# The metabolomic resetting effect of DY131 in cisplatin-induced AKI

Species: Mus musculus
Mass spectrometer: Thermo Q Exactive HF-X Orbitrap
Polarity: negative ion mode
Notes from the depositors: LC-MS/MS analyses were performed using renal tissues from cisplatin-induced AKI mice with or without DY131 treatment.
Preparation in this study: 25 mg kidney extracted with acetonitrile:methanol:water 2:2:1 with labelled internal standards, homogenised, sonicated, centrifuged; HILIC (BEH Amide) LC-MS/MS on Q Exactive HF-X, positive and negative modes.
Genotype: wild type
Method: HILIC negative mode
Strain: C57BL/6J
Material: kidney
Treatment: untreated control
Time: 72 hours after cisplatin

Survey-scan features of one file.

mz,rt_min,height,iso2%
326.110,3.26,6.1e5,-
266.089,3.26,2.7e5,-
208.027,3.27,2.1e6,-
113.023,3.27,7.2e5,-
737.537,3.27,4.3e5,37
87.007,3.29,1.3e6,-
135.970,3.29,9.0e5,-
181.036,3.29,4.4e5,-
98.023,3.30,4.2e7,-
592.363,3.30,7.0e5,-
800.590,3.30,3.7e5,-
177.039,3.30,3.5e5,-
131.034,3.30,3.2e5,-
180.027,3.30,2.8e5,-
245.012,3.32,1.4e7,4
761.582,3.32,2.0e6,-
217.002,3.32,1.6e6,-
137.985,3.32,1.1e6,-
155.000,3.32,1.0e6,-
759.566,3.32,9.7e5,-
202.107,3.32,5.9e5,-
244.154,3.32,4.9e5,-
201.024,3.32,4.1e5,-
276.072,3.32,3.7e5,-
94.980,3.32,3.6e5,-
256.013,3.32,2.6e5,-
141.016,3.33,9.1e5,-
111.019,3.35,2.7e6,-
206.081,3.35,2.1e6,-
871.691,3.38,4.2e5,18
869.674,3.38,3.6e5,-
172.097,3.39,7.4e6,-
300.039,3.39,2.9e5,-
157.035,3.41,4.1e7,-
114.030,3.41,3.9e6,-
97.003,3.41,2.6e6,-
162.041,3.41,1.4e6,-
140.009,3.41,4.3e5,-
256.068,3.41,4.2e5,-
95.951,3.41,3.6e5,-
159.065,3.41,2.8e5,-
112.050,3.41,2.7e5,-
103.039,3.42,2.5e6,-
362.110,3.42,5.6e5,-
204.066,3.44,1.1e7,-
160.075,3.44,1.2e6,-
859.604,3.44,3.4e5,20
210.043,3.44,2.7e5,-
188.034,3.45,1.7e6,-
144.044,3.45,1.1e6,-
192.066,3.47,1.9e7,-
894.634,3.47,3.2e5,-
800.590,3.47,3.2e5,-
109.051,3.47,2.6e5,-
761.581,3.48,6.3e6,13
759.566,3.48,3.3e6,-
687.543,3.48,4.8e5,-
685.529,3.48,2.6e5,-
170.081,3.50,1.2e6,-
139.984,3.51,1.0e7,-
141.979,3.51,9.0e5,-
181.050,3.51,2.7e5,-
626.345,3.53,1.1e6,-
129.018,3.53,5.4e5,-
602.347,3.54,8.3e5,19
178.050,3.56,3.7e7,-
184.097,3.56,5.1e5,-
909.550,3.57,4.7e6,21
223.081,3.57,1.6e6,-
580.361,3.57,1.1e6,-
183.081,3.57,8.4e5,-
163.060,3.57,4.1e5,-
843.539,3.57,4.1e5,-
867.540,3.57,3.4e5,-
273.007,3.57,2.8e5,-
885.551,3.59,1.0e7,17
172.097,3.59,1.3e6,-
883.532,3.59,1.3e6,-
857.520,3.60,2.2e6,24
216.124,3.60,1.5e6,-
578.347,3.60,1.5e6,-
504.310,3.60,3.7e5,-
524.278,3.62,1.3e6,-
117.055,3.62,7.5e5,-
115.039,3.62,4.2e5,-
462.298,3.62,2.8e5,-
810.530,3.64,5.3e6,14
500.277,3.64,1.8e6,-
834.528,3.64,1.7e6,24
186.076,3.64,4.4e5,-
861.550,3.64,4.0e5,-
158.081,3.65,1.4e7,-
806.495,3.65,8.9e5,-
808.510,3.65,4.8e5,-
436.283,3.65,3.3e5,-
224.165,3.65,2.7e5,-
582.377,3.67,7.9e6,6
508.340,3.67,1.6e6,-
190.053,3.67,9.2e5,-
268.155,3.67,3.0e5,-
580.361,3.68,1.4e6,-
135.049,3.68,4.2e5,-
506.325,3.68,3.3e5,-
833.519,3.68,2.7e5,-
101.023,3.70,2.8e6,-
782.499,3.70,1.4e6,15
156.066,3.71,1.1e7,-
578.346,3.71,1.2e6,-
786.528,3.71,4.4e5,-
788.544,3.71,3.1e5,-
554.347,3.73,1.8e7,6
480.310,3.73,5.5e6,3
524.278,3.73,5.9e5,-
255.232,3.73,5.8e5,-
593.355,3.73,2.6e5,-
500.277,3.74,6.7e5,-
146.027,3.74,2.8e5,-
478.293,3.77,1.3e6,-
162.022,3.79,3.2e6,3
540.368,3.79,9.3e5,-
466.330,3.79,3.2e5,-
452.279,3.82,1.6e6,-
248.095,3.86,6.9e5,-
144.065,3.91,5.1e6,-
210.016,3.91,7.2e5,-
322.949,3.92,3.4e7,95
151.025,3.92,1.0e7,-
326.943,3.92,1.0e7,-
286.972,3.92,6.7e6,64
648.902,3.92,3.8e6,-
650.900,3.92,3.1e6,-
646.906,3.92,2.0e6,-
328.940,3.92,9.2e5,-
290.966,3.92,6.4e5,-
387.941,3.92,5.8e5,-
385.945,3.92,5.8e5,-
113.023,3.92,5.7e5,-
175.023,3.92,4.2e5,-
231.991,3.94,4.0e5,-
186.113,3.94,2.8e5,-
595.023,3.94,2.5e5,-
267.072,3.95,9.7e7,1
535.154,3.95,4.1e6,-
135.030,3.95,3.2e6,-
330.069,3.95,8.3e5,-
803.236,3.95,4.4e5,-
303.049,3.95,3.4e5,-
142.050,3.97,9.4e5,-
557.136,3.97,2.9e5,-
357.105,4.00,5.3e5,-
89.023,4.01,2.1e8,1
186.044,4.01,1.4e6,-
87.007,4.01,8.9e5,-
179.055,4.01,7.4e5,-
221.012,4.01,7.3e5,-
92.033,4.01,4.3e5,-
307.034,4.01,2.7e5,-
145.049,4.01,2.5e5,-
187.041,4.03,5.1e6,-
88.792,4.03,4.5e5,-
201.037,4.03,3.6e5,-
151.060,4.06,4.5e5,-
103.039,4.12,3.1e6,-
100.021,4.14,7.0e5,-
144.011,4.14,4.1e5,-
145.049,4.14,3.4e5,-
189.040,4.17,4.5e5,-
151.060,4.18,9.0e5,-
150.041,4.20,4.2e5,-
103.039,4.23,1.3e6,-
155.001,4.25,2.7e5,-
132.011,4.28,1.7e6,-
230.996,4.29,5.6e5,-
146.965,4.31,2.6e5,-
544.268,4.35,3.8e5,-
175.983,4.37,5.5e5,-
155.045,4.37,3.7e5,-
643.286,4.39,3.2e5,-
619.288,4.40,9.6e5,-
243.062,4.40,4.9e5,-
114.935,4.45,3.7e5,-
524.298,4.46,4.0e5,-
130.050,4.51,3.8e5,-
341.083,4.53,4.6e5,-
599.319,4.56,7.3e5,-
283.077,4.59,2.5e5,-
164.070,4.73,4.1e6,-
152.995,4.75,1.6e7,-
436.087,4.76,3.9e5,-
286.003,4.76,2.9e5,-
282.084,4.78,3.5e6,-
203.082,4.78,7.5e5,-
218.103,4.81,9.7e5,-
130.086,4.82,2.1e7,-
133.105,4.82,1.8e6,-
364.282,4.82,5.8e5,-
293.208,4.84,9.6e5,-
222.134,4.85,1.4e7,-
224.165,4.87,5.8e5,-
152.995,4.90,5.6e6,-
176.092,4.90,1.7e6,-
175.984,4.91,5.0e5,-
182.031,4.97,3.0e5,-
201.024,5.04,5.2e5,14
267.073,5.04,3.6e5,-
116.034,5.08,5.3e5,-
141.016,5.10,8.8e5,-
135.970,5.11,4.9e5,-
182.031,5.15,3.1e5,-
148.043,5.16,1.3e6,-
181.071,5.18,1.6e6,-
217.002,5.21,2.0e6,-
158.045,5.21,2.6e5,-
215.032,5.22,2.7e6,-
242.051,5.22,1.7e6,-
185.021,5.24,1.9e7,1
128.034,5.24,1.1e6,-
365.085,5.24,7.9e5,-
367.104,5.24,6.2e5,-
160.060,5.24,3.6e5,-
124.006,5.28,2.3e8,5
249.021,5.28,1.3e7,-
79.956,5.28,3.9e6,-
499.050,5.28,1.5e6,-
251.017,5.28,8.8e5,-
123.627,5.28,6.0e5,-
624.066,5.28,5.3e5,-
874.093,5.28,4.2e5,-
749.079,5.28,3.2e5,-
304.070,5.30,1.0e6,-
365.085,5.31,6.4e5,-
404.192,5.33,6.6e5,-
146.045,5.33,5.6e5,-
271.004,5.36,3.3e5,-
128.034,5.38,4.4e7,-
308.098,5.38,4.9e6,-
179.055,5.39,6.7e6,-
119.034,5.39,2.9e6,-
239.077,5.39,2.5e6,-
161.045,5.39,9.8e5,-
367.104,5.39,7.3e5,-
143.034,5.39,4.9e5,-
296.134,5.39,3.9e5,-
85.028,5.39,3.3e5,-
149.044,5.39,2.5e5,-
116.070,5.41,6.4e6,-
113.023,5.41,2.8e6,-
215.032,5.41,2.6e6,-
242.051,5.41,1.2e6,-
87.007,5.41,2.8e5,-
131.034,5.41,2.7e5,-
71.013,5.41,2.5e5,-
196.001,5.42,2.6e5,-
180.066,5.44,2.4e6,-
117.018,5.48,2.5e5,-
111.019,5.51,2.5e5,-
135.029,5.53,2.0e6,-
337.043,5.53,2.6e5,-
114.055,5.55,3.5e6,-
134.046,5.55,3.1e6,-
224.165,5.55,5.1e5,-
360.071,5.55,4.4e5,-
212.032,5.56,3.9e5,-
156.450,5.61,3.7e5,-
157.533,5.61,3.5e5,-
156.990,5.62,1.2e8,7
352.944,5.62,1.0e7,22
254.968,5.62,7.3e6,15
450.921,5.62,6.4e6,24
548.899,5.62,2.6e6,41
646.875,5.62,1.8e6,38
744.852,5.62,7.2e5,-
408.911,5.62,5.6e5,-
142.974,5.62,5.0e5,-
686.809,5.62,4.7e5,-
310.934,5.62,4.6e5,-
842.830,5.62,3.8e5,-
746.852,5.62,3.8e5,-
784.787,5.62,3.4e5,-
506.888,5.62,3.3e5,-
134.046,5.68,3.9e6,-
224.165,5.68,4.9e5,-
88.039,5.70,6.6e5,-
135.029,5.82,2.8e6,-
125.017,5.84,3.2e5,-
131.034,5.98,8.2e5,-
193.985,6.00,7.1e5,-
163.024,6.00,2.8e5,-
172.024,6.01,2.4e5,-
108.011,6.06,1.0e6,-
245.042,6.13,2.7e6,-
135.970,6.13,5.0e5,-
88.039,6.14,1.2e7,-
152.043,6.16,4.1e5,-
212.064,6.17,3.6e6,-
130.061,6.17,3.3e6,-
170.042,6.17,2.1e6,-
179.037,6.17,3.6e5,-
112.050,6.17,3.1e5,-
223.019,6.19,1.2e7,-
305.022,6.19,8.8e6,-
387.026,6.19,4.8e6,-
345.015,6.19,9.4e5,-
143.990,6.19,3.5e5,-
656.996,6.19,3.0e5,-
140.555,6.19,2.5e5,-
141.016,6.20,1.3e8,1
469.029,6.20,2.1e6,-
99.005,6.20,1.5e6,-
181.009,6.20,1.1e6,-
551.031,6.20,8.8e5,-
263.012,6.20,7.1e5,-
127.000,6.20,5.8e5,-
410.987,6.20,5.6e5,-
427.017,6.20,5.1e5,-
492.990,6.20,4.3e5,-
574.992,6.20,3.9e5,-
328.984,6.20,3.6e5,-
509.020,6.20,3.5e5,-
134.046,6.22,1.6e6,-
122.021,6.22,4.3e5,-
224.165,6.22,4.0e5,-
195.050,6.23,5.0e6,-
220.118,6.23,1.0e6,-
146.081,6.23,5.7e5,-
198.049,6.25,4.0e5,-
118.050,6.26,1.9e6,-
131.034,6.29,3.9e5,-
165.018,6.36,1.9e6,-
121.028,6.36,4.2e5,-
74.024,6.42,1.8e6,-
146.965,6.42,9.4e5,-
156.027,6.42,3.7e5,-
167.996,6.50,3.4e5,-
152.985,6.51,1.2e6,-
145.013,6.53,2.5e6,-
161.045,6.55,1.4e6,-
145.061,6.59,8.4e6,-
127.050,6.59,4.5e5,-
313.112,6.59,3.1e5,-
128.034,6.59,3.0e5,-
230.039,6.59,2.7e5,-
197.032,6.62,6.7e5,-
104.034,6.64,1.4e6,-
115.002,6.65,4.1e6,-
195.050,6.69,9.3e5,-
135.029,6.70,6.2e5,-
152.001,6.73,3.6e5,-
115.039,6.73,3.0e5,-
101.023,6.75,1.2e6,-
242.079,6.78,4.2e7,1
316.116,6.78,3.7e7,2
573.220,6.78,1.4e6,-
171.005,6.78,8.1e5,-
121.043,6.78,6.0e5,-
168.042,6.78,5.8e5,-
428.109,6.78,5.4e5,-
302.100,6.78,5.2e5,-
152.995,6.78,3.8e5,-
103.002,6.78,3.6e5,-
374.121,6.78,3.4e5,-
228.064,6.78,3.0e5,-
197.021,6.78,2.8e5,-
78.958,6.78,2.8e5,-
830.320,6.78,2.7e5,-
257.043,6.78,2.6e5,-
210.053,6.78,2.6e5,-
117.018,6.79,2.0e7,-
281.027,6.79,4.5e5,-
138.969,6.82,8.2e5,-
193.034,6.84,9.6e6,-
188.055,6.84,2.2e6,-
113.023,6.84,5.9e5,-
181.985,6.84,4.4e5,-
179.055,6.85,6.4e7,1
239.077,6.85,3.9e7,2
146.045,6.85,4.6e6,-
161.045,6.85,4.2e6,-
87.007,6.85,1.4e6,-
125.023,6.85,1.0e6,-
131.045,6.85,8.8e5,-
99.007,6.85,5.8e5,-
367.104,6.85,2.7e5,-
102.055,6.85,2.4e5,-
214.048,6.90,1.9e7,-
253.049,6.90,2.3e6,-
451.086,6.90,2.5e5,-
147.029,6.91,5.7e6,-
572.079,6.91,1.1e6,-
129.018,6.91,6.8e5,-
211.996,6.91,4.7e5,-
174.040,6.93,4.7e6,-
146.045,6.98,7.8e7,1
102.055,6.98,6.4e6,-
128.034,6.98,5.6e6,-
152.058,6.98,6.9e5,-
315.081,6.98,6.2e5,-
156.029,6.98,4.0e5,-
168.027,6.98,3.3e5,-
784.148,6.99,7.9e5,-
